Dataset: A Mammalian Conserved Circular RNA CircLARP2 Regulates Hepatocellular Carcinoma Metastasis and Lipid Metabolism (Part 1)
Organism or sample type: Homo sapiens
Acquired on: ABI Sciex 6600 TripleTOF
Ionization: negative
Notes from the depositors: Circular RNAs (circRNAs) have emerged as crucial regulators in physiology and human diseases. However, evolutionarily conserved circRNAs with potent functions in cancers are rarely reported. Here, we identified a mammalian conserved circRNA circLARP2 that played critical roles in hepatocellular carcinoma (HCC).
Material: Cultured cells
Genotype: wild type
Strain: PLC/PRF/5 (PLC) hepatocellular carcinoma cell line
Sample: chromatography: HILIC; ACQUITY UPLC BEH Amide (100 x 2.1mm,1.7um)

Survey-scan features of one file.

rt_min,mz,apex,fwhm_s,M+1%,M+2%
5.34,143.991,3.6e3,4,-,-
5.34,576.000,3.2e3,6,-,-
5.34,1151.023,2.3e3,9,-,-
5.34,690.979,2.3e3,12,-,-
5.34,1141.020,2.3e3,8,-,-
5.34,809.008,1.7e3,9,-,-
5.34,524.059,1.5e3,10,-,-
5.34,692.993,1.1e3,7,-,-
5.34,688.065,1.1e3,6,-,-
5.35,537.013,3.2e3,18,-,-
5.35,701.020,2.7e3,7,-,-
5.35,1019.016,1.9e3,4,-,-
5.35,576.995,1.8e3,10,-,-
5.35,1083.011,1.5e3,6,-,-
5.35,1015.046,1.5e3,8,-,-
5.35,1138.054,1.5e3,6,-,-
5.35,143.498,1.1e3,4,-,-
5.35,198.978,1.0e3,4,-,-
5.36,567.004,7.9e3,16,-,-
5.36,1068.023,6.5e3,6,-,-
5.36,1108.506,1.5e3,6,-,-
5.36,673.028,1.4e3,12,-,-
5.36,815.011,1.4e3,7,-,-
5.36,920.988,1.2e3,9,-,-
5.36,1164.962,1.2e3,3,-,-
5.36,1060.018,1.1e3,12,-,-
5.36,494.991,1.0e3,11,-,-
5.38,813.023,5.6e3,12,-,-
5.38,485.002,4.8e3,17,-,-
5.38,135.028,4.1e3,4,-,-
5.38,772.993,3.6e3,10,-,-
5.38,1026.009,2.3e3,8,-,-
5.38,608.983,2.2e3,4,24,-
5.38,1151.050,2.0e3,8,-,-
5.38,1096.546,1.7e3,7,-,-
5.38,1067.510,1.6e3,13,-,-
5.38,456.006,1.4e3,4,-,-
5.38,143.506,1.3e3,6,-,-
5.38,389.999,1.2e3,8,-,-
5.38,690.101,1.2e3,8,-,-
5.38,608.089,1.1e3,14,-,-
5.38,144.023,1.0e3,6,-,-
5.38,1182.975,9.9e2,9,-,-
5.38,709.001,9.9e2,3,-,-
5.38,775.005,9.9e2,6,-,-
5.38,780.027,9.9e2,4,-,-
5.39,61.018,6.3e3,28,-,-
5.39,403.007,4.6e3,8,-,-
5.39,895.024,3.9e3,9,-,-
5.39,1069.008,3.1e3,4,-,-
5.39,651.003,1.7e3,12,-,-
5.39,127.002,1.7e3,14,-,-
5.39,1167.064,1.5e3,3,-,-
5.39,1025.977,1.4e3,4,-,-
5.39,791.026,1.3e3,5,-,-
5.39,545.044,1.2e3,6,-,-
5.39,606.062,1.1e3,6,-,-
5.39,283.033,9.9e2,8,-,-
5.39,809.531,9.6e2,7,-,-
5.39,416.046,9.6e2,9,-,-
5.39,1029.032,9.6e2,6,-,-
5.40,591.020,5.2e3,8,24,-
5.40,217.031,4.6e3,4,-,-
5.40,1108.018,2.5e3,5,24,-
5.40,1096.008,2.1e3,3,-,-
5.40,1141.040,1.8e3,5,-,-
5.40,126.999,1.8e3,8,-,-
5.40,463.048,1.5e3,4,-,-
5.41,402.998,4.3e3,4,-,-
5.41,944.007,3.1e3,6,-,-
5.41,530.062,2.8e3,14,-,-
5.41,800.036,2.0e3,4,-,-
5.41,1019.000,1.9e3,5,-,-
5.41,1164.996,1.7e3,10,-,-
5.41,545.027,1.6e3,4,-,-
5.41,348.065,1.5e3,5,-,-
5.41,698.000,1.3e3,7,-,-
5.41,209.004,1.0e3,8,-,-
5.42,918.988,2.4e3,6,-,-
5.42,732.018,2.4e3,12,-,-
5.42,943.985,2.1e3,7,-,-
5.42,1141.021,1.9e3,6,-,-
5.42,568.005,1.6e3,4,-,-
5.42,1190.028,1.6e3,17,-,-
5.42,890.985,1.3e3,3,-,-
5.42,914.971,1.3e3,4,-,-
5.42,620.019,1.2e3,5,-,-
5.42,201.027,1.1e3,7,-,-
5.42,964.025,1.1e3,5,-,-
5.43,1172.969,5.5e3,10,36,-
5.43,299.005,2.6e3,13,-,-
5.43,549.306,2.1e3,5,-,-
5.43,537.022,2.0e3,12,-,-
5.43,444.073,1.7e3,7,-,-
5.43,362.977,1.7e3,3,-,-
5.43,612.061,1.5e3,6,-,-
5.43,568.983,1.0e3,8,-,-
5.44,1090.970,6.5e3,8,-,-
5.44,591.030,4.8e3,5,-,-
5.44,291.003,3.8e3,8,-,-
5.44,836.979,3.2e3,7,36,-
5.44,918.969,2.0e3,11,-,-
5.44,455.013,1.9e3,6,-,-
5.44,381.005,1.9e3,6,-,-
5.44,733.011,1.5e3,10,-,-
5.44,647.023,1.4e3,4,-,-
5.44,1119.979,1.2e3,4,-,-
5.44,447.034,1.1e3,8,-,-
5.44,688.074,1.1e3,9,-,-
5.44,958.981,1.0e3,4,-,-
5.44,476.056,9.7e2,6,-,-
5.45,672.969,2.2e3,10,-,-
5.45,927.994,1.3e3,6,-,-
5.45,915.007,1.2e3,4,-,-
5.45,1160.988,1.2e3,4,-,-
5.45,1196.943,1.1e3,5,-,-
5.45,615.994,1.1e3,8,-,-
5.46,1008.972,6.8e3,7,-,-
5.46,181.008,5.8e3,9,-,-
5.46,844.960,3.3e3,7,23,-
5.46,696.991,2.5e3,10,-,-
5.46,554.044,2.4e3,5,-,-
5.46,154.998,2.2e3,7,-,-
5.46,873.995,2.1e3,5,-,-
5.46,1082.987,1.9e3,10,-,-
5.46,483.011,1.8e3,6,-,-
5.46,832.978,1.7e3,4,-,-
5.46,779.995,1.7e3,12,-,-
5.46,450.978,1.3e3,3,-,-
5.46,791.988,1.3e3,5,-,-
5.46,800.021,1.3e3,5,-,-
5.46,1083.973,1.0e3,5,-,-
5.47,926.966,4.7e3,6,39,-
5.47,754.970,3.0e3,7,26,-
5.47,844.969,3.0e3,8,-,-
5.47,1000.979,2.5e3,9,-,-
5.47,590.965,2.4e3,6,-,-
5.47,860.997,2.2e3,9,-,-
5.47,362.075,2.0e3,17,-,-
5.47,668.989,1.6e3,5,-,-
5.47,319.001,1.3e3,6,-,-
5.47,524.078,1.1e3,7,-,-
5.47,608.089,1.1e3,14,-,-
5.48,217.004,3.2e3,9,-,-
5.48,198.073,2.6e3,14,-,-
5.48,280.976,2.3e3,6,-,-
5.48,299.009,1.8e3,5,-,-
5.48,444.082,1.7e3,8,-,-
5.48,508.961,1.7e3,5,-,-
5.48,532.988,1.7e3,5,-,-
5.48,116.072,1.4e3,9,-,-
5.48,442.988,1.1e3,6,-,-
5.48,729.031,9.8e2,5,-,-
5.48,1032.918,9.7e2,4,-,-
5.49,320.995,2.3e3,5,-,-
5.49,401.004,1.6e3,3,-,-
5.49,156.989,1.4e3,7,-,-
5.49,526.083,1.2e3,9,-,-
5.49,1106.933,1.1e3,5,-,-
5.50,99.006,7.0e3,10,-,-
5.50,354.018,2.8e3,3,-,-
5.50,157.123,2.6e3,17,-,-
5.50,825.450,2.2e3,4,59,-
5.50,455.016,1.9e3,3,-,-
5.50,196.059,1.7e3,11,-,-
5.50,228.085,1.7e3,3,-,-
5.50,201.025,1.4e3,23,-,-
5.50,569.008,1.4e3,8,-,-
5.50,392.085,9.7e2,4,-,-
5.52,376.057,5.3e3,3,-,-
5.52,190.014,4.7e3,3,-,-
5.52,217.000,4.6e3,12,-,-
5.52,622.068,2.6e3,2,-,-
5.52,436.022,2.4e3,3,-,-
5.52,825.442,2.3e3,6,58,-
5.52,284.048,2.1e3,5,-,-
5.52,368.975,1.8e3,5,-,-
5.52,233.088,1.6e3,7,-,-
5.52,214.067,1.2e3,7,-,-
5.52,487.008,1.0e3,5,-,-
5.52,329.985,9.7e2,8,-,-
5.53,638.111,6.9e3,5,-,-
5.53,241.011,5.8e3,5,-,-
5.53,720.113,5.6e3,2,-,-
5.53,180.065,4.2e3,10,-,-
5.53,263.096,2.9e3,5,-,-
5.53,456.043,2.3e3,3,-,-
5.53,686.024,2.0e3,3,-,-
5.53,130.086,2.0e3,7,-,-
5.53,680.124,1.4e3,4,-,-
5.53,108.013,1.3e3,5,-,-
5.53,202.048,1.2e3,6,-,-
5.54,696.163,7.2e3,2,-,-
5.54,375.010,6.5e3,5,-,-
5.54,667.129,5.5e3,2,-,-
5.54,227.099,3.4e3,3,-,-
5.54,292.036,2.7e3,3,-,-
5.54,568.042,2.5e3,3,-,-
5.55,685.206,4.4e3,2,-,-
5.55,656.172,3.7e3,2,-,-
5.55,515.062,3.6e3,3,-,-
5.55,286.102,3.5e3,5,-,-
5.55,78.958,3.3e3,3,-,-
5.55,210.036,2.3e3,3,-,-
5.55,198.454,2.1e3,4,-,-
5.55,257.109,1.9e3,3,-,-
5.55,245.042,1.5e3,3,-,-
5.55,232.982,1.2e3,3,-,-
5.55,303.060,1.0e3,3,-,-
5.56,128.034,7.5e3,7,-,-
5.56,181.071,6.3e3,9,-,-
5.56,239.061,4.5e3,3,-,-
5.56,113.024,4.1e3,7,-,-
5.56,291.093,2.1e3,4,-,-
5.56,182.042,2.0e3,4,-,-
5.56,175.070,1.6e3,5,-,-
5.56,159.028,1.3e3,9,-,-
5.57,307.110,7.4e3,2,-,-
5.57,328.122,6.8e3,3,-,-
5.57,261.061,5.6e3,3,-,-
5.57,263.071,4.3e3,4,-,-
5.57,330.128,3.8e3,3,-,-
5.57,517.105,3.4e3,4,-,-
5.57,154.063,2.4e3,6,-,-
5.57,420.114,2.3e3,3,-,-
5.57,259.071,2.0e3,5,-,-
5.57,85.030,2.0e3,4,-,-
5.57,132.066,1.3e3,8,-,-
5.57,329.121,1.3e3,5,-,-
5.58,223.079,8.9e3,4,14,21
5.58,364.051,7.6e3,5,-,-
5.58,343.122,4.2e3,5,-,-
5.58,184.022,3.0e3,9,-,-
5.58,476.143,2.9e3,4,37,-
5.58,395.143,2.5e3,3,-,-
5.58,323.095,2.4e3,4,-,-
5.58,385.102,2.3e3,4,-,-
5.58,216.050,1.9e3,6,-,-
5.58,558.139,1.9e3,4,-,-
5.58,670.152,1.6e3,3,-,-
5.58,177.039,9.8e2,5,-,-
5.58,190.072,9.7e2,5,-,-
5.59,457.199,4.7e3,3,-,-
5.59,258.071,4.4e3,7,-,-
5.59,345.076,2.9e3,4,-,-
5.59,629.195,1.8e3,5,-,-
5.59,416.117,1.6e3,5,-,-
5.59,346.078,1.2e3,6,-,-
5.59,880.400,1.1e3,5,-,-
5.61,742.268,7.5e3,3,49,-
5.61,347.073,5.2e3,3,-,-
5.61,112.051,4.9e3,5,-,-
5.61,333.116,4.3e3,7,-,-
5.61,700.243,1.6e3,5,-,-
5.61,824.273,1.5e3,4,54,-
5.61,194.052,1.3e3,5,-,-
5.61,97.029,1.0e3,5,-,-
5.62,365.112,4.7e3,4,-,-
5.62,282.228,3.6e3,5,-,-
5.62,518.162,3.0e3,6,-,-
5.62,895.318,2.4e3,4,-,-
5.62,458.141,2.0e3,5,-,-
5.62,171.138,1.9e3,11,-,-
5.62,75.009,1.8e3,9,-,-
5.62,159.031,1.7e3,6,-,-
5.62,605.188,1.3e3,4,-,-
5.62,432.112,1.3e3,6,-,-
5.62,726.369,1.1e3,5,-,-
5.63,282.235,2.8e3,7,-,-
5.63,671.217,2.6e3,5,-,-
5.63,519.180,1.7e3,5,-,-
5.63,220.082,1.1e3,4,-,-
5.63,405.099,1.1e3,5,-,-
5.63,881.406,9.9e2,4,-,-
5.64,299.087,7.6e3,6,-,-
5.64,226.045,7.2e3,7,-,-
5.64,305.095,2.8e3,7,-,-
5.64,234.046,1.6e3,5,-,-
5.64,447.123,1.5e3,5,-,-
5.65,215.039,5.6e3,5,-,-
5.65,173.017,3.4e3,9,-,-
5.65,105.019,2.3e3,11,-,-
5.65,89.024,1.9e3,11,-,-
5.65,279.060,1.8e3,3,-,-
5.65,121.030,1.8e3,4,-,-
5.65,729.408,1.5e3,4,-,-
5.65,376.068,1.5e3,7,-,-
5.65,316.049,1.5e3,7,-,-
5.65,172.957,1.1e3,5,-,-
5.65,370.147,1.0e3,4,-,-
5.66,159.076,3.4e3,3,-,-
5.66,343.054,2.7e3,2,-,-
5.66,422.146,2.5e3,3,-,-
5.66,929.458,2.4e3,5,55,-
5.66,367.207,2.0e3,5,-,-
5.66,245.123,1.9e3,3,-,-
5.66,72.993,1.4e3,14,-,-
5.66,387.030,1.3e3,3,-,-
5.66,192.035,1.0e3,5,-,-
5.67,481.195,3.1e3,5,-,-
5.67,175.072,1.9e3,11,-,-
5.67,138.019,1.3e3,16,-,-
5.67,201.122,1.2e3,7,-,-
5.68,420.196,7.4e3,4,19,-
5.68,116.046,2.6e3,5,-,-
5.68,487.144,2.0e3,3,-,-
5.68,198.048,1.9e3,4,-,-
5.68,564.252,1.8e3,3,-,-
5.68,221.068,1.6e3,4,-,-
5.68,559.165,1.4e3,3,-,-
5.68,254.078,1.2e3,5,-,-
5.69,366.119,8.0e3,3,-,-
5.69,388.144,3.5e3,5,24,-
5.69,145.060,1.9e3,7,-,-
5.69,222.035,1.7e3,3,-,-
5.69,514.669,1.6e3,3,40,-
5.69,220.118,1.3e3,3,-,-
5.69,501.659,1.2e3,7,-,-
5.69,274.064,1.1e3,4,-,-
5.71,146.081,3.1e3,5,-,-
5.71,158.042,3.0e3,13,-,-
5.71,412.140,2.4e3,5,30,-
5.71,176.010,2.0e3,20,-,-
5.71,339.141,1.6e3,4,-,-
5.71,553.177,1.1e3,5,-,-
5.72,214.032,4.5e3,7,-,-
5.72,482.130,4.1e3,5,-,-
5.72,296.087,3.0e3,9,-,-
5.72,398.125,2.8e3,5,-,-
5.72,279.153,2.0e3,5,-,-
5.72,539.163,1.4e3,3,-,-
5.72,504.114,1.2e3,5,-,-
5.73,281.072,8.3e3,10,-,-
5.73,422.111,5.4e3,9,-,-
5.73,258.282,2.9e3,5,-,-
5.73,330.122,2.5e3,6,-,-
5.73,189.088,2.4e3,5,-,-
5.73,321.106,1.8e3,9,-,-
5.73,563.156,1.6e3,7,-,-
5.73,698.185,1.3e3,7,-,-
5.73,438.086,1.3e3,11,-,-
5.73,303.051,1.3e3,3,-,-
5.73,704.195,1.2e3,4,-,-
5.73,262.093,1.2e3,7,-,-
5.73,428.154,1.1e3,5,-,-
5.73,705.177,9.8e2,13,-,-
5.74,572.110,8.1e3,5,-,-
5.74,682.209,6.4e3,5,28,-
5.74,823.253,2.4e3,4,33,-
5.74,764.221,2.3e3,8,-,-
5.74,498.255,1.6e3,5,-,-
5.74,277.066,1.4e3,5,-,-
5.74,333.075,1.4e3,6,-,-
5.75,572.118,8.8e3,6,25,-
5.75,140.032,5.4e3,18,-,-
5.75,623.174,4.0e3,8,26,-
5.75,903.466,3.3e3,5,77,-
5.75,764.208,2.3e3,6,-,-
5.75,354.106,1.7e3,7,-,-
5.75,564.135,1.3e3,7,-,-
5.75,905.253,1.3e3,5,-,-
5.75,394.115,1.1e3,7,-,-
5.75,313.114,1.0e3,7,-,-
5.75,416.106,1.0e3,7,-,-
5.76,596.144,7.5e3,4,-,-
5.76,346.120,3.3e3,4,-,-
5.76,438.142,2.2e3,5,-,-
5.76,563.148,2.2e3,8,-,-
5.76,393.091,1.9e3,5,-,-
5.76,428.808,1.6e3,5,-,-
5.76,433.161,1.4e3,7,-,-
5.76,469.134,1.3e3,3,-,-
5.76,219.174,1.2e3,7,-,-
5.76,631.183,1.1e3,4,-,-
5.76,736.178,1.1e3,4,-,-
5.76,447.133,9.8e2,4,-,-
5.77,293.113,7.5e3,6,-,-
5.77,241.012,4.7e3,5,-,-
5.77,336.061,4.2e3,3,-,-
5.77,205.080,3.1e3,3,-,-
5.77,374.089,3.0e3,5,-,-
5.77,117.687,2.9e3,13,-,-
5.77,349.070,2.0e3,8,-,-
5.77,252.056,1.8e3,7,-,-
5.78,268.091,8.4e3,7,22,-
5.78,336.054,3.7e3,7,-,-
5.78,305.079,2.2e3,5,-,-
5.78,306.079,2.0e3,11,-,-
5.78,217.005,1.7e3,8,-,-
5.78,439.155,1.6e3,5,-,-
5.78,356.142,1.0e3,6,-,-
5.78,550.175,9.8e2,3,-,-
5.79,127.051,7.5e3,6,-,-
5.79,485.200,4.6e3,5,45,17
5.79,131.082,4.1e3,7,-,-
5.79,301.151,3.8e3,4,-,-
5.79,544.240,2.8e3,3,-,-
5.79,215.100,1.5e3,6,-,-
5.81,618.274,2.5e3,4,-,-
5.81,557.140,2.1e3,9,-,-
